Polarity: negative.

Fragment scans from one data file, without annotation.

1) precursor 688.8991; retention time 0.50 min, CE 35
mzs = { 248.986, 316.980, 384.974, 400.949, 452.967, 468.942, 520.960, 536.935, 552.911, 604.929 };
intensities = { 23, 39, 53, 23, 68, 54, 39, 100, 31, 100 };

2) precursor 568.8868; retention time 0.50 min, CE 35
mzs = { 248.986, 264.961, 316.980, 332.955, 400.948, 416.924, 432.969, 484.917, 485.921, 500.893 };
intensities = { 26, 7, 18, 32, 40, 36, 6, 100, 9, 5 };

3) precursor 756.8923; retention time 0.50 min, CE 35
mzs = { 316.981, 384.974, 452.967, 468.943, 520.961, 536.936, 588.954, 604.929, 620.905, 672.922 };
intensities = { 27, 40, 66, 48, 66, 67, 34, 100, 38, 60 };

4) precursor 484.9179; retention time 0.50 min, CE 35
mzs = { 180.992, 248.986, 264.961, 316.979, 332.955, 348.930, 394.901, 400.948, 401.952, 416.923 };
intensities = { 5, 61, 7, 50, 63, 7, 5, 100, 7, 6 };

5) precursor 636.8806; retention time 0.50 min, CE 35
mzs = { 248.986, 316.980, 332.955, 384.974, 400.949, 416.924, 468.942, 484.918, 552.911, 553.915 };
intensities = { 26, 31, 21, 14, 45, 10, 60, 67, 100, 11 };

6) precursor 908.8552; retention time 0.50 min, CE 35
mzs = { 452.969, 520.962, 536.937, 604.930, 620.906, 672.924, 688.899, 740.917, 756.892, 824.885 };
intensities = { 47, 47, 58, 100, 51, 84, 68, 46, 78, 61 };

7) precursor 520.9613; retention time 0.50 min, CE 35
mzs = { 248.986, 316.980, 384.973, 385.977, 452.967, 453.971 };
intensities = { 26, 25, 100, 7, 39, 3 };

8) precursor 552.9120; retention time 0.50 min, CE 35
mzs = { 248.986, 316.980, 332.956, 384.974, 400.949, 416.924, 468.942, 469.946, 484.918, 507.230 };
intensities = { 32, 51, 13, 31, 58, 10, 100, 9, 11, 5 };

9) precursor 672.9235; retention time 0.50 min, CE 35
mzs = { 248.987, 316.981, 384.974, 400.949, 452.967, 468.943, 520.961, 536.936, 588.954, 604.930 };
intensities = { 21, 33, 71, 9, 88, 13, 100, 68, 77, 32 };

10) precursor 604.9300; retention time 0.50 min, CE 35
mzs = { 248.986, 316.980, 384.974, 400.949, 452.967, 453.971, 468.943, 520.960, 521.964, 536.936 };
intensities = { 28, 65, 65, 5, 100, 8, 58, 85, 8, 29 };

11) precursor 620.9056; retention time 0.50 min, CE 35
mzs = { 248.987, 316.980, 332.956, 384.974, 400.949, 452.967, 468.943, 484.918, 536.936, 552.912 };
intensities = { 28, 49, 12, 50, 23, 36, 86, 22, 100, 14 };

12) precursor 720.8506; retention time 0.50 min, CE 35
mzs = { 248.987, 316.981, 332.957, 400.950, 416.925, 468.943, 484.918, 552.912, 568.887, 636.880 };
intensities = { 20, 21, 18, 34, 20, 37, 78, 86, 61, 100 };

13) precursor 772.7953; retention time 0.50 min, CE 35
mzs = { 316.947, 384.935, 452.922, 468.896, 484.870, 536.883, 552.857, 604.871, 620.844, 688.832 };
intensities = { 35, 36, 38, 69, 24, 100, 45, 69, 94, 80 };

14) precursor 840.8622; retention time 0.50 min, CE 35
mzs = { 384.975, 452.968, 468.944, 520.961, 536.937, 604.930, 620.906, 672.923, 688.899, 756.892 };
intensities = { 32, 41, 39, 34, 74, 100, 58, 45, 70, 63 };

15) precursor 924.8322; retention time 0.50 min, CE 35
mzs = { 468.944, 536.938, 552.913, 604.931, 620.906, 688.899, 704.875, 756.892, 772.868, 840.861 };
intensities = { 40, 60, 35, 67, 83, 100, 47, 70, 71, 64 };

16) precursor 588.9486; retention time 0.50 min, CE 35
mzs = { 248.980, 316.974, 384.967, 452.961, 453.965, 520.954, 521.958 };
intensities = { 14, 44, 25, 100, 8, 39, 4 };

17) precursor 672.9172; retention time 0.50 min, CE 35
mzs = { 248.979, 316.973, 384.966, 452.960, 468.935, 520.953, 521.957, 536.928, 588.946, 604.922 };
intensities = { 21, 34, 72, 87, 12, 100, 9, 69, 76, 32 };

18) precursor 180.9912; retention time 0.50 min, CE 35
mzs = { 59.020, 71.021, 89.034, 101.035, 112.997, 113.036, 163.077 };
intensities = { 4, 3, 3, 10, 100, 2, 9 };

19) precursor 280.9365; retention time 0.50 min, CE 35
mzs = { 112.997, 128.973, 194.951, 196.967, 213.107, 235.106, 254.089, 264.123, 265.107 };
intensities = { 100, 10, 2, 16, 4, 2, 2, 5, 3 };

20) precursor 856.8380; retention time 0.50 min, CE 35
mzs = { 316.982, 468.944, 536.937, 552.913, 604.931, 620.906, 636.881, 688.899, 704.875, 772.867 };
intensities = { 22, 45, 54, 55, 33, 100, 34, 64, 59, 69 };

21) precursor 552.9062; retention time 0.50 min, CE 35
mzs = { 248.980, 316.974, 332.950, 384.968, 400.943, 401.947, 416.918, 468.936, 469.940, 484.912 };
intensities = { 32, 51, 13, 30, 58, 4, 10, 100, 9, 11 };

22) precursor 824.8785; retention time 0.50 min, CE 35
mzs = { 316.971, 384.965, 452.958, 520.952, 536.927, 588.945, 604.920, 672.914, 688.889, 740.907 };
intensities = { 30, 44, 65, 78, 70, 79, 100, 83, 41, 57 };

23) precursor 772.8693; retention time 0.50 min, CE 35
mzs = { 316.981, 384.975, 452.968, 468.944, 484.919, 536.937, 552.912, 604.930, 620.905, 688.899 };
intensities = { 34, 35, 38, 70, 24, 100, 45, 69, 93, 79 };

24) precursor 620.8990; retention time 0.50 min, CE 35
mzs = { 248.980, 316.973, 384.967, 400.943, 452.960, 468.935, 484.911, 536.929, 537.933, 552.906 };
intensities = { 43, 48, 78, 37, 36, 86, 22, 100, 16, 23 };

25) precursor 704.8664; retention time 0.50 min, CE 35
mzs = { 248.979, 316.972, 384.966, 400.941, 452.959, 468.935, 484.910, 536.928, 552.903, 620.897 };
intensities = { 21, 32, 28, 32, 17, 80, 27, 65, 78, 100 };

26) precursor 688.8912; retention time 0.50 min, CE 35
mzs = { 248.979, 316.973, 384.966, 400.941, 452.959, 468.935, 520.953, 536.928, 552.904, 604.921 };
intensities = { 23, 40, 54, 23, 68, 54, 39, 100, 31, 100 };

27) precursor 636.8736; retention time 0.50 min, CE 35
mzs = { 248.979, 316.973, 332.948, 384.966, 400.942, 416.917, 468.935, 484.910, 552.904, 553.908 };
intensities = { 25, 31, 22, 14, 45, 10, 60, 67, 100, 11 };

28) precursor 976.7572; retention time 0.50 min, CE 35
mzs = { 520.909, 536.883, 588.896, 604.870, 672.858, 688.832, 740.845, 756.819, 824.806, 892.793 };
intensities = { 59, 53, 61, 91, 100, 67, 94, 95, 91, 56 };

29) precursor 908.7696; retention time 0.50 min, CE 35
mzs = { 452.922, 520.909, 536.883, 604.870, 620.844, 672.858, 688.832, 740.845, 756.819, 824.806 };
intensities = { 47, 47, 58, 100, 52, 85, 69, 48, 81, 63 };

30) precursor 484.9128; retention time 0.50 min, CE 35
mzs = { 180.986, 248.980, 264.956, 316.974, 332.949, 348.925, 394.896, 400.943, 401.947, 416.918 };
intensities = { 5, 60, 7, 49, 62, 7, 5, 100, 7, 6 };

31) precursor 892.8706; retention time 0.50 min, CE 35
mzs = { 452.958, 520.951, 536.927, 588.945, 604.920, 656.938, 672.913, 740.906, 756.882, 808.900 };
intensities = { 68, 79, 37, 94, 100, 54, 98, 82, 48, 55 };

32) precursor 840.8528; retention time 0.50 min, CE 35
mzs = { 384.965, 452.958, 468.934, 520.951, 536.927, 604.920, 620.896, 672.914, 688.889, 756.882 };
intensities = { 33, 41, 39, 34, 74, 100, 60, 46, 72, 67 };

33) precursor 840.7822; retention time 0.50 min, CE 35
mzs = { 384.934, 452.922, 468.896, 520.909, 536.883, 604.870, 620.844, 672.858, 688.832, 756.819 };
intensities = { 32, 42, 39, 34, 73, 100, 59, 45, 69, 65 };

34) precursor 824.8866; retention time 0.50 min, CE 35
mzs = { 316.981, 384.974, 452.968, 520.961, 536.936, 588.954, 604.930, 672.923, 688.898, 740.916 };
intensities = { 29, 44, 64, 79, 71, 78, 100, 83, 41, 59 };

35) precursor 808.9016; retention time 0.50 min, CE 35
mzs = { 384.965, 452.958, 520.952, 536.927, 588.945, 604.921, 656.938, 672.914, 724.931, 740.907 };
intensities = { 38, 52, 95, 29, 100, 27, 55, 57, 29, 22 };

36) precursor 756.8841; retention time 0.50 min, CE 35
mzs = { 316.972, 384.966, 452.959, 468.934, 520.952, 536.928, 588.946, 604.921, 620.896, 672.914 };
intensities = { 35, 40, 67, 48, 66, 66, 33, 100, 38, 59 };

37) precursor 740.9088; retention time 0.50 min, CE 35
mzs = { 316.972, 384.966, 452.959, 468.935, 520.952, 536.928, 588.946, 604.921, 656.939, 672.915 };
intensities = { 37, 38, 100, 23, 95, 20, 99, 79, 40, 23 };

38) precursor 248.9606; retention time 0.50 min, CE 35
mzs = { 112.985, 164.934, 164.956, 180.912, 180.973, 220.904 };
intensities = { 100, 9, 2, 46, 18, 3 };

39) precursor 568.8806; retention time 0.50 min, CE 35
mzs = { 248.980, 264.955, 316.973, 332.949, 364.969, 400.942, 416.918, 432.963, 484.911, 485.915 };
intensities = { 25, 7, 17, 31, 6, 39, 36, 11, 100, 9 };

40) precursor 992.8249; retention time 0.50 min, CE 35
mzs = { 536.938, 604.931, 620.906, 672.924, 688.900, 756.893, 772.868, 824.886, 840.861, 908.854 };
intensities = { 48, 70, 51, 48, 80, 100, 59, 62, 67, 51 };

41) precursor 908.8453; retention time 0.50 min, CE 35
mzs = { 452.957, 520.951, 536.926, 604.919, 620.895, 672.913, 688.888, 740.906, 756.881, 824.875 };
intensities = { 47, 47, 57, 100, 52, 86, 70, 47, 81, 62 };

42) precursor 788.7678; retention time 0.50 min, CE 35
mzs = { 316.947, 400.909, 468.896, 484.870, 536.883, 552.857, 568.831, 620.845, 636.818, 704.805 };
intensities = { 27, 29, 59, 50, 38, 100, 25, 93, 72, 87 };

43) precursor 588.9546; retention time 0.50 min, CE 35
mzs = { 248.986, 316.980, 384.974, 452.967, 453.971, 520.960, 521.964 };
intensities = { 14, 43, 25, 100, 8, 39, 4 };

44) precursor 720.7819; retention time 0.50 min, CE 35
mzs = { 248.960, 316.947, 332.921, 400.909, 416.883, 468.896, 484.870, 552.857, 568.831, 636.818 };
intensities = { 21, 22, 19, 34, 20, 36, 79, 85, 60, 100 };

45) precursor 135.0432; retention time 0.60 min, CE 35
mzs = { 74.999, 89.009, 89.028, 117.018 };
intensities = { 70, 5, 5, 100 };

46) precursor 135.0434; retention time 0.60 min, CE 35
mzs = { 74.971, 89.018, 89.057, 117.015 };
intensities = { 69, 3, 4, 100 };

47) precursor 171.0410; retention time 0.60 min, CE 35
mzs = { 127.071, 127.079, 153.941, 154.934 };
intensities = { 4, 3, 100, 4 };

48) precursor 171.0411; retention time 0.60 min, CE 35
mzs = { 127.024, 127.146, 153.989 };
intensities = { 3, 3, 100 };

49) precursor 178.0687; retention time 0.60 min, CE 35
mzs = { 134.081, 158.980 };
intensities = { 100, 2 };

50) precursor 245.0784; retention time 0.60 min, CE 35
mzs = { 155.006 };
intensities = { 100 };

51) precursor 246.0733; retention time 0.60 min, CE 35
mzs = { 130.050, 155.046, 173.093, 198.965, 201.088, 202.119, 209.066, 211.036, 228.062 };
intensities = { 7, 8, 8, 3, 2, 4, 3, 6, 100 };

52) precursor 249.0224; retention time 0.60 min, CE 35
mzs = { 123.995 };
intensities = { 100 };

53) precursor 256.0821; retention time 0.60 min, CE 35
mzs = { 101.032, 119.044, 135.040, 193.039, 195.067, 211.051, 212.055, 220.102, 227.027, 237.082 };
intensities = { 9, 16, 22, 39, 13, 100, 14, 10, 10, 14 };

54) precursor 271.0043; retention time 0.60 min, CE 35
mzs = { 124.019 };
intensities = { 100 };

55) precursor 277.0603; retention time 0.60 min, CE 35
mzs = { 96.940 };
intensities = { 100 };

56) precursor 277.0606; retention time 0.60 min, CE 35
mzs = { 96.924 };
intensities = { 100 };

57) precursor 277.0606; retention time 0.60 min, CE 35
mzs = { 97.011 };
intensities = { 100 };

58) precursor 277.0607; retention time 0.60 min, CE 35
mzs = { 96.900 };
intensities = { 100 };

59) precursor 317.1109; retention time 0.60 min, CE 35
mzs = { 299.057, 300.007 };
intensities = { 100, 16 };

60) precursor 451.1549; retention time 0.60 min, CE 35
mzs = { 338.060, 338.982 };
intensities = { 100, 12 };
